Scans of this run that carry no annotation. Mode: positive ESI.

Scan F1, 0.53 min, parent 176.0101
 ProductMz   Relative
---------------------
   76.9953      0.061
   77.9885      0.101
   86.0037      0.218
   86.9955      0.152
   95.0087      1.000
   95.9972      0.175
  104.0147      0.466
  106.9989      0.044
  108.9977      0.036
  109.9880      0.035
  110.0213      0.035
  116.0056      0.296
  125.0131      0.215
  146.0101      0.160

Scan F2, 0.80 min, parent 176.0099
 ProductMz   Relative
---------------------
   85.9418      0.039
   85.9801      0.043
   86.0041      0.183
   88.0043      0.044
   94.9893      0.072
   95.0104      1.000
   95.9983      0.065
  104.0140      0.452
  107.0014      0.042
  112.0660      0.047
  116.0046      0.284
  116.9915      0.054
  118.0051      0.044
  146.0082      0.041

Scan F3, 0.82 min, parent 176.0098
 ProductMz   Relative
---------------------
   76.9992      0.188
   77.9903      0.047
   86.0056      0.314
   88.0022      0.067
   95.0091      1.000
   96.0030      0.053
   97.9972      0.046
  104.0151      0.556
  116.0065      0.356
  116.9947      0.030
  125.0112      0.075
  146.0062      0.105

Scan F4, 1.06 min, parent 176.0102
 ProductMz   Relative
---------------------
   76.9993      0.070
   86.0036      0.431
   86.9843      0.078
   95.0092      1.000
   95.9984      0.070
  103.9920      0.111
  104.0105      0.257
  107.0016      0.211
  116.0055      0.414
  118.9494      0.071
  118.9933      0.063
  125.0143      0.156
  137.0017      0.066
  146.0038      0.068

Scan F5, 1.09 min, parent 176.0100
 ProductMz   Relative
---------------------
   86.0041      0.179
   86.9934      0.132
   95.0099      1.000
   95.9971      0.174
   97.9954      0.061
  104.0139      0.541
  105.0152      0.127
  107.0034      0.084
  116.0048      0.227
  117.0043      0.052
  119.0259      0.055
  124.9911      0.064
  125.0128      0.114
  146.0078      0.218

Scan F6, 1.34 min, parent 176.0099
 ProductMz   Relative
---------------------
   76.9990      0.052
   86.0037      0.126
   86.0654      0.051
   86.9960      0.063
   93.1094      0.086
   95.0094      1.000
  104.0141      0.406
  107.9875      0.053
  108.9948      0.054
  116.0058      0.429
  118.0004      0.065
  125.0112      0.092
  136.9991      0.065
  146.0077      0.082

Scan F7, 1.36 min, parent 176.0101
 ProductMz   Relative
---------------------
   76.9992      0.076
   77.9916      0.153
   86.0055      0.441
   86.9922      0.045
   95.0091      1.000
   95.9712      0.055
   95.9984      0.116
  104.0158      0.322
  116.0062      0.291
  118.9497      0.051
  125.0119      0.241
  134.0121      0.071
  134.9765      0.096
  146.0089      0.173

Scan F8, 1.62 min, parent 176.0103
 ProductMz   Relative
---------------------
   76.9887      0.070
   86.0043      0.304
   86.9932      0.071
   89.9175      0.057
   95.0091      1.000
   96.0006      0.216
  104.0156      0.249
  107.0008      0.094
  107.9929      0.131
  108.0185      0.046
  116.0073      0.122
  118.0013      0.039
  125.0116      0.104
  146.0069      0.111

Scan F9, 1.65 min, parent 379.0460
 ProductMz   Relative
---------------------
   79.0221      0.126
  143.0344      0.077
  152.9865      0.076
  153.0196      1.000
  164.9862      0.067
  182.9989      0.074
  219.0132      0.094
  226.9876      0.219
  244.9974      0.271
  263.0078      0.349
  286.9992      0.118
  297.0622      0.061
  305.0046      0.222
  323.0157      0.287

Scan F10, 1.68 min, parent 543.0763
 ProductMz   Relative
---------------------
  153.0188      1.000
  154.0226      0.096
  190.9676      0.066
  208.9753      0.075
  219.0198      0.058
  226.9876      0.117
  244.9994      0.177
  263.0086      0.194
  297.0594      0.094
  325.0398      0.117
  353.0306      0.054
  415.0193      0.069
  523.0465      0.113
  541.0547      0.120

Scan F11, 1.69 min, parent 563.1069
 ProductMz   Relative
---------------------
  127.0397      0.030
  153.0193      1.000
  154.0214      0.048
  171.0291      0.123
  297.0620      0.113
  315.0710      0.158
  467.0873      0.045

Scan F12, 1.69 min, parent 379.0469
 ProductMz   Relative
---------------------
  143.0361      0.070
  153.0189      1.000
  154.0230      0.128
  183.0013      0.102
  208.9735      0.119
  219.0173      0.111
  226.9882      0.169
  244.9949      0.255
  263.0083      0.368
  286.9870      0.075
  297.0619      0.088
  305.0030      0.192
  315.0739      0.083
  323.0151      0.285

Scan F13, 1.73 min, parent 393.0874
 ProductMz   Relative
---------------------
   79.0226      0.117
  109.0294      0.080
  123.0085      0.030
  125.0245      0.038
  127.0381      0.049
  128.0432      0.052
  143.0331      0.036
  145.0504      0.036
  153.0190      1.000
  171.0311      0.181
  205.0589      0.041

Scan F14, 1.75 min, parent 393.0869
 ProductMz   Relative
---------------------
   79.0207      0.198
   97.0282      0.095
  109.0295      0.098
  125.0198      0.075
  127.0384      0.051
  132.0386      0.072
  135.0104      0.058
  143.0332      0.129
  153.0180      1.000
  154.0201      0.065
  171.0265      0.179
  215.1097      0.048
  254.9507      0.061
  297.0331      0.060

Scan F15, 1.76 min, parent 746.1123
 ProductMz   Relative
---------------------
   81.0353      0.102
  153.0176      1.000
  154.0213      0.365
  168.9260      0.105
  182.9982      0.126
  190.9693      0.157
  226.9838      0.200
  244.9979      0.231
  279.0138      0.105
  280.0384      0.140
  371.0286      0.099
  419.0511      0.128
  500.0492      0.100
  541.0577      0.222

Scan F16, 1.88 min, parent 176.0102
 ProductMz   Relative
---------------------
   76.9986      0.152
   77.9967      0.050
   86.0020      0.450
   86.9927      0.111
   95.0093      1.000
   95.0963      0.066
   95.9993      0.079
   97.0057      0.052
  104.0138      0.565
  105.0112      0.061
  116.0025      0.245
  124.0041      0.066
  125.0110      0.243
  146.0070      0.056

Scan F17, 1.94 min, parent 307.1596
 ProductMz   Relative
---------------------
   79.0216      1.000
   93.0693      0.092
   95.0738      0.079
  105.0706      0.060
  111.0460      0.082
  119.0852      0.086
  125.0617      0.067
  139.0780      0.189
  147.1178      0.070
  149.1315      0.081
  151.0754      0.064
  167.1095      0.096
  211.1347      0.110
  229.1456      0.158

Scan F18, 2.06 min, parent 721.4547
 ProductMz   Relative
---------------------
  301.1799      1.000
  302.1848      0.138
  303.1959      0.118
  329.2101      0.148
  353.2106      0.194
  421.2735      0.111
  427.2856      0.112
  439.2864      0.194
  445.2957      0.103
  457.2960      0.812
  458.3005      0.150
  475.3051      0.212
  493.3163      0.616
  494.3182      0.134

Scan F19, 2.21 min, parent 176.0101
 ProductMz   Relative
---------------------
   76.9994      0.044
   77.9893      0.082
   86.0040      0.183
   86.9948      0.120
   95.0094      1.000
   95.9996      0.190
   97.0039      0.055
  104.0142      0.396
  105.0025      0.044
  108.9970      0.038
  116.0064      0.529
  125.0124      0.057
  146.0073      0.119
  168.9135      0.054

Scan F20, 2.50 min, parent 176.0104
 ProductMz   Relative
---------------------
   77.0002      0.198
   86.0037      0.435
   95.0094      1.000
   96.0000      0.210
  104.0150      0.490
  116.0056      0.256
  117.9997      0.076
  118.9946      0.037
  125.0104      0.195
  136.9541      0.041
  146.0113      0.062

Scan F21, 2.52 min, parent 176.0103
 ProductMz   Relative
---------------------
   76.9992      0.059
   86.0038      0.552
   86.9923      0.068
   95.0098      1.000
   96.0045      0.119
  104.0140      0.456
  105.0166      0.071
  107.0022      0.069
  107.9903      0.044
  108.9940      0.067
  116.0067      0.377
  117.0054      0.064
  125.0093      0.083
  146.0064      0.045

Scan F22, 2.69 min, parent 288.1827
 ProductMz   Relative
---------------------
   91.0549      0.187
   93.0616      0.064
   95.0547      0.060
  109.0288      0.071
  121.1014      0.068
  131.0851      0.080
  132.0641      0.064
  147.1174      0.136
  169.1089      0.065
  235.1334      1.000
  236.1337      0.127
  253.1434      0.188
  270.0482      0.161
  270.0914      0.052

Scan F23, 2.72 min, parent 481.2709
 ProductMz   Relative
---------------------
   91.0488      0.032
  103.0540      0.037
  105.0696      0.040
  119.0736      0.043
  165.0527      0.038
  167.0369      0.047
  169.0907      0.034
  196.9949      0.039
  220.1341      0.434
  221.1363      0.030
  222.1350      0.033
  435.2699      0.050
  464.1071      0.047
  481.2701      1.000

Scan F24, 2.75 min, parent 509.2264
 ProductMz   Relative
---------------------
   70.0665      0.486
   85.0645      0.507
  111.0459      0.254
  115.0864      0.304
  126.0562      0.223
  150.0184      0.259
  180.1367      0.391
  182.1208      0.337
  204.1373      0.640
  232.1336      0.266
  240.1602      0.834
  267.1700      0.403
  268.1557      0.681
  285.1829      1.000

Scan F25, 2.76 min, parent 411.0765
 ProductMz   Relative
---------------------
   79.0223      0.131
  131.0919      0.117
  211.1502      0.123
  229.0512      0.295
  245.0284      0.127
  254.1746      0.146
  259.0453      0.157
  269.1913      0.259
  315.1965      0.223
  316.2047      0.245
  333.0567      0.149
  333.2095      1.000
  334.2104      0.199
  361.0373      0.219

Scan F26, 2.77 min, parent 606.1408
 ProductMz   Relative
---------------------
  114.0551      0.136
  188.0592      0.136
  255.0646      0.184
  269.1901      0.344
  270.1955      0.159
  273.0218      1.000
  273.1841      0.139
  274.0337      0.189
  275.0384      0.412
  299.0405      0.662
  315.1965      0.298
  316.0628      0.392
  419.0960      0.151
  503.1065      0.162

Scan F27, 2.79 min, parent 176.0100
 ProductMz   Relative
---------------------
   72.9911      0.089
   86.0031      0.251
   87.9995      0.092
   89.9813      0.095
   95.0088      1.000
   96.0009      0.326
  104.0139      0.733
  106.9995      0.212
  108.9961      0.093
  109.0265      0.190
  114.0361      0.095
  116.0050      0.850
  125.0113      0.483
  147.0066      0.125

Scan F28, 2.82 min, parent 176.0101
 ProductMz   Relative
---------------------
   76.9889      0.068
   77.9908      0.065
   78.0093      0.046
   85.9087      0.059
   85.9881      0.084
   86.0045      0.396
   95.0087      1.000
   96.0072      0.203
  104.0146      0.691
  105.0133      0.135
  107.0026      0.112
  110.9847      0.048
  116.0047      0.320
  125.0122      0.119

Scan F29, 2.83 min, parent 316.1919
 ProductMz   Relative
---------------------
  160.1160      0.038
  187.1300      0.025
  199.1027      0.024
  200.1106      0.108
  214.1219      0.239
  215.1258      0.092
  227.1662      0.020
  268.1553      0.019
  270.1865      0.029
  287.1465      0.042
  300.1546      0.023
  301.1555      0.026
  302.1753      0.042
  316.1902      1.000

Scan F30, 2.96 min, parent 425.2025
 ProductMz   Relative
---------------------
  201.0930      0.492
  213.0913      0.102
  227.1070      0.191
  229.0515      0.169
  241.1622      0.085
  243.0131      0.109
  245.0254      0.144
  271.0056      0.116
  289.0179      0.124
  313.0539      0.082
  329.1749      1.000
  330.1780      0.220
  347.1862      0.238
  375.0545      0.422

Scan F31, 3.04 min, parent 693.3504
 ProductMz   Relative
---------------------
  171.1195      0.194
  183.1180      0.184
  221.1334      0.215
  279.1414      0.225
  355.1562      0.248
  379.1942      0.194
  387.2177      0.231
  397.2044      0.617
  411.2180      0.273
  415.2131      0.593
  421.2008      0.198
  439.2130      0.608
  440.2135      0.235
  457.2229      1.000

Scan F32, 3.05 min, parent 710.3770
 ProductMz   Relative
---------------------
  357.1677      0.205
  369.2068      0.226
  375.1928      0.205
  379.1979      0.425
  393.2060      0.359
  397.2026      0.857
  398.2030      0.271
  411.2180      0.220
  415.2173      0.656
  421.2002      0.594
  439.2148      1.000
  440.2141      0.326
  457.2257      0.806
  458.2260      0.250

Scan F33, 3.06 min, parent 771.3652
 ProductMz   Relative
---------------------
  171.1172      0.227
  197.1325      0.178
  207.1166      0.157
  281.1542      0.142
  375.1953      0.165
  387.2231      0.145
  393.2114      0.147
  397.2026      0.476
  415.2159      0.393
  421.2004      0.283
  439.2122      0.552
  457.2239      1.000
  458.2344      0.290
  475.2340      0.176

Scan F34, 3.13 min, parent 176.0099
 ProductMz   Relative
---------------------
   76.9962      0.047
   77.9879      0.052
   79.9958      0.037
   86.0051      0.328
   86.9948      0.114
   95.0101      1.000
   96.0000      0.142
  104.0165      0.234
  109.0269      0.042
  116.0056      0.339
  125.0125      0.129
  137.0036      0.056
  145.9736      0.034
  146.0083      0.157

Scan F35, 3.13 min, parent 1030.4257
 ProductMz   Relative
---------------------
  119.0494      0.069
  137.0595      0.085
  147.0451      1.000
  148.0480      0.105
  151.0739      0.039
  189.0920      0.079
  201.0894      0.087
  219.1027      0.615
  220.1055      0.052
  325.1389      0.071
  365.1421      0.075

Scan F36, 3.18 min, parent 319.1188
 ProductMz   Relative
---------------------
   84.9590      1.000
  162.9743      0.865
  180.9853      0.780
  198.9941      0.454
  217.0780      0.244
  229.0461      0.202
  230.0567      0.318
  231.1027      0.399
  232.1060      0.181
  245.0849      0.618
  259.0945      0.271
  260.1116      0.227
  287.0926      0.306
  319.1144      0.372

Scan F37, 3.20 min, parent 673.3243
 ProductMz   Relative
---------------------
  119.0851      0.229
  133.1017      0.305
  183.1195      0.514
  185.1356      0.258
  215.1075      0.254
  235.1469      0.231
  369.2162      0.272
  371.1491      0.290
  379.1929      0.324
  381.1657      0.268
  393.2066      0.402
  397.2044      0.772
  421.2063      0.457
  439.2123      1.000

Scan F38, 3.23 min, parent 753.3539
 ProductMz   Relative
---------------------
  183.1177      0.286
  225.1269      0.146
  225.1635      0.144
  283.1694      0.125
  337.1480      0.142
  369.2068      0.134
  379.1911      0.486
  393.2090      0.292
  397.2014      0.375
  421.2014      0.504
  439.2123      1.000
  440.2170      0.277
  457.2232      0.192
  485.2561      0.131

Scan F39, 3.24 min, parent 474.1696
 ProductMz   Relative
---------------------
   79.0212      0.479
  145.0178      0.620
  163.0289      0.618
  176.9998      0.286
  181.0396      0.562
  181.0928      0.237
  196.1304      0.229
  205.0226      0.258
  220.1262      0.260
  223.0324      1.000
  241.0492      0.395
  265.1023      0.445
  278.0858      0.224
  425.2011      0.246

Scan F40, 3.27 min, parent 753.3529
 ProductMz   Relative
---------------------
   79.0214      0.360
  183.1160      0.218
  185.1313      0.270
  225.1664      0.203
  371.1451      0.178
  379.1922      0.500
  393.2081      0.169
  397.2038      0.562
  403.1975      0.212
  421.2086      0.674
  439.2129      1.000
  440.2172      0.325
  457.2211      0.256
  485.2522      0.284

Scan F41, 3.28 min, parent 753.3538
 ProductMz   Relative
---------------------
   79.0212      1.000
  145.1009      0.142
  159.1176      0.174
  171.1164      0.169
  183.1164      0.250
  225.1602      0.160
  379.1912      0.395
  393.2099      0.247
  397.2029      0.258
  398.2022      0.182
  421.2002      0.362
  439.2136      0.779
  440.2121      0.164
  485.2563      0.185

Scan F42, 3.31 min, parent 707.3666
 ProductMz   Relative
---------------------
  147.0839      0.196
  209.1290      0.174
  223.1454      0.182
  227.1107      0.173
  279.1435      0.249
  393.2064      0.177
  403.1724      0.184
  411.1880      0.161
  411.2178      0.268
  425.2288      0.177
  429.2291      0.433
  453.2383      0.199
  471.2371      1.000
  472.2469      0.267

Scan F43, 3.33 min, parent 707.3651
 ProductMz   Relative
---------------------
  153.0562      0.262
  235.1476      0.292
  357.1719      0.303
  369.1681      0.263
  393.2083      0.250
  401.2383      0.296
  403.1884      0.296
  411.2145      0.287
  425.2342      0.265
  429.2284      0.750
  453.2297      0.745
  471.2336      1.000
  472.2431      0.479
  585.3107      0.385

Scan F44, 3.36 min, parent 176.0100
 ProductMz   Relative
---------------------
   77.0020      0.082
   78.9961      0.064
   86.0034      0.250
   86.9958      0.078
   95.0094      1.000
   96.0017      0.042
  102.9528      0.039
  104.0130      0.184
  116.0059      0.282
  118.9439      0.053
  125.0113      0.030
  146.0072      0.141

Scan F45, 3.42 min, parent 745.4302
 ProductMz   Relative
---------------------
  157.1053      0.566
  183.1146      1.000
  185.1340      0.603
  221.1325      0.653
  225.1642      0.824
  265.1610      0.536
  337.1788      0.659
  379.1948      0.681
  397.2016      0.940
  414.2358      0.545
  421.1987      0.565
  432.2495      0.688
  474.2502      0.974
  475.2578      0.590

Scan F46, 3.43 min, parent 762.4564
 ProductMz   Relative
---------------------
  145.1000      0.429
  223.1098      0.337
  233.1370      0.359
  245.1258      0.297
  321.1616      0.336
  337.1843      0.508
  355.1956      0.378
  362.1850      0.364
  379.1914      0.426
  397.1985      1.000
  421.1996      0.333
  439.2174      0.884
  456.2462      0.408
  474.2597      0.424

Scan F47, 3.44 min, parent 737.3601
 ProductMz   Relative
---------------------
  119.0860      0.287
  137.0230      0.311
  157.1001      0.322
  183.1203      0.423
  225.1669      0.471
  285.1943      0.297
  293.1551      0.286
  321.1893      0.382
  345.1932      0.343
  359.2039      0.360
  363.1996      0.453
  377.2083      0.502
  405.2086      0.428
  423.2181      1.000

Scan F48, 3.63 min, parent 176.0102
 ProductMz   Relative
---------------------
   76.9992      0.042
   85.9832      0.041
   86.0051      0.577
   86.9929      0.051
   95.0086      1.000
  104.0143      0.565
  106.9996      0.087
  109.9850      0.033
  110.9846      0.033
  116.0057      0.480
  117.0016      0.067
  146.0090      0.033
  152.9873      0.034
  155.0192      0.043

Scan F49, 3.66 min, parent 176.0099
 ProductMz   Relative
---------------------
   77.0019      0.069
   86.0038      0.352
   86.9934      0.137
   87.9964      0.061
   95.0095      1.000
   95.0894      0.064
   95.9982      0.151
  102.9464      0.059
  104.0139      0.332
  107.9952      0.130
  110.9828      0.063
  116.0048      0.210
  125.0111      0.099
  146.0085      0.093

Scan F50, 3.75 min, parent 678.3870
 ProductMz   Relative
---------------------
  145.1000      0.119
  171.1170      0.145
  249.1286      0.119
  307.1685      0.116
  319.2112      0.179
  323.2005      0.164
  337.2160      0.121
  347.2021      0.310
  361.2218      0.211
  365.2093      0.494
  389.2127      0.643
  407.2223      1.000
  408.2220      0.139
  425.2358      0.307

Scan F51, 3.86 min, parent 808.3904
 ProductMz   Relative
---------------------
  113.0951      0.096
  124.0405      1.000
  125.0425      0.133
  157.8318      0.101
  161.0972      0.106
  173.1359      0.101
  187.1127      0.102
  241.1192      0.172
  359.2034      0.103
  405.2033      0.143
  421.2315      0.093
  546.2482      0.090
  606.2643      0.085
  606.3154      0.087

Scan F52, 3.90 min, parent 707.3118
 ProductMz   Relative
---------------------
   79.0212      0.389
  107.0887      0.357
  167.0755      0.620
  169.1000      0.359
  181.0852      1.000
  193.0996      0.466
  209.1325      0.507
  229.1224      0.504
  237.1282      0.335
  269.1556      0.675
  279.1436      0.356
  373.1808      0.329
  433.1994      0.348
  451.2071      0.631

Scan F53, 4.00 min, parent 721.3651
 ProductMz   Relative
---------------------
   79.0213      0.228
  163.0771      0.190
  169.1008      0.214
  183.1185      0.463
  209.1356      0.193
  225.1284      0.198
  225.1625      0.232
  347.2027      0.280
  365.2090      0.548
  383.2234      0.195
  389.2090      0.366
  407.2238      1.000
  408.2292      0.262
  425.2331      0.223

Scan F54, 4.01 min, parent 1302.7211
 ProductMz   Relative
---------------------
  225.1316      0.175
  319.1707      0.158
  323.2010      0.166
  337.2173      0.238
  347.1642      0.165
  347.2016      0.249
  365.2120      0.653
  383.2236      0.219
  389.2113      0.357
  407.2240      1.000
  408.2253      0.192
  425.2362      0.417
  467.2530      0.210
  495.2769      0.325

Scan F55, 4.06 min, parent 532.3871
 ProductMz   Relative
---------------------
   93.0700      0.132
   94.0760      0.046
  107.0466      0.066
  109.0652      0.066
  121.0648      0.296
  131.0587      0.061
  134.0543      0.065
  149.0960      1.000
  150.0955      0.111
  171.1162      0.053
  207.1391      0.287
  208.1322      0.066
  269.0467      0.047
  532.3849      0.066

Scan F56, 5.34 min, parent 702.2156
 ProductMz   Relative
---------------------
   91.0585      0.312
  149.0448      0.270
  167.0559      0.371
  223.0636      0.603
  225.0445      0.692
  285.0121      0.585
  297.0851      0.258
  299.0611      1.000
  355.0719      0.821
  356.0731      0.368
  359.0319      0.521
  371.1041      0.602
  429.0919      0.427
  445.1191      0.302

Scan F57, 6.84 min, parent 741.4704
 ProductMz   Relative
---------------------
  307.1056      0.081
  327.0739      0.201
  383.1333      0.355
  384.1476      0.081
  439.1989      0.654
  440.1999      0.160
  495.2594      0.764
  496.2697      0.238
  551.3262      0.458
  552.3224      0.115
  607.3828      0.646
  608.3922      0.224
  663.4453      1.000
  664.4462      0.276

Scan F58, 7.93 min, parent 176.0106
 ProductMz   Relative
---------------------
   76.9993      0.068
   86.0046      0.474
   86.9940      0.064
   87.9990      0.045
   95.0098      1.000
   96.0002      0.131
  104.0147      0.332
  107.0023      0.058
  116.0060      0.335
  125.0117      0.170
  137.0030      0.034
  146.0088      0.108

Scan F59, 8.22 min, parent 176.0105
 ProductMz   Relative
---------------------
   76.9978      0.057
   79.0211      0.059
   86.0042      0.671
   86.9973      0.117
   90.1246      0.061
   95.0094      1.000
   96.0009      0.275
  104.0146      0.475
  106.9722      0.090
  107.0003      0.089
  108.0169      0.086
  112.1124      0.077
  116.0061      0.688
  146.0063      0.218

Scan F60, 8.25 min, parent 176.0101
 ProductMz   Relative
---------------------
   86.0038      0.468
   86.9966      0.145
   89.9611      0.066
   95.0108      1.000
   96.0149      0.119
   97.0036      0.047
  104.0142      0.776
  106.9999      0.138
  107.9908      0.133
  108.9967      0.048
  116.0058      0.066
  117.0017      0.047
  125.0116      0.087
  146.0089      0.237

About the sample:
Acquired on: Maxis II HD Bruker q-TOF
Study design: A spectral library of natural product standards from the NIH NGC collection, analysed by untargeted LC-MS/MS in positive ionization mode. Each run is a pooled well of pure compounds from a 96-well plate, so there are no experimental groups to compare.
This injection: material: 3-(5,6-dihydroxyheptyl)-4-methyl-2H-furan-5-one; run type: standard
Study: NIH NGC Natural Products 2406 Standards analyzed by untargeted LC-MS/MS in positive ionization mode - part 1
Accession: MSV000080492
